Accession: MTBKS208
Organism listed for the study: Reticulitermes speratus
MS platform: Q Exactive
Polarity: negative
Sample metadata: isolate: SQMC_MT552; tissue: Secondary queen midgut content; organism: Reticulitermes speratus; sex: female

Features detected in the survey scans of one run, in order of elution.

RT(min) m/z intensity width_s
23.79 446.833 1.5e4 72
23.81 572.790 1.7e4 35
23.81 334.951 1.5e4 164
23.81 348.870 1.3e4 66
23.83 426.909 2.5e4 21
23.83 703.262 1.9e4 46
23.83 351.942 1.5e4 28
23.83 298.924 1.5e4 56
23.83 518.236 1.4e4 26
23.86 366.887 1.7e4 108
23.86 337.952 1.5e4 50
23.86 243.947 1.5e4 56
23.86 297.827 1.5e4 16
23.89 442.883 1.8e4 18
23.89 323.910 1.5e4 60
23.92 521.774 1.6e4 33
23.92 508.779 1.5e4 35
23.92 358.851 1.4e4 53
23.94 378.845 1.5e4 45
23.94 614.829 1.5e4 23
23.94 252.916 1.3e4 23
23.97 281.854 2.1e4 27
23.97 430.863 1.6e4 13
23.97 343.045 1.5e4 29
23.97 588.765 1.5e4 50
23.97 380.900 1.5e4 201
24.00 555.798 1.6e4 15
24.02 543.799 1.4e4 24
24.05 383.353 3.2e4 9
24.08 442.883 1.5e4 8
24.08 558.797 1.5e4 15
24.11 539.442 2.2e4 8
24.11 354.958 2.1e4 46
24.13 500.784 2.1e4 15
24.13 334.865 1.8e4 35
24.18 351.942 1.9e4 65
24.18 430.885 1.7e4 144
24.18 526.849 1.7e4 23
24.18 505.835 1.7e4 119
24.21 476.831 1.8e4 98
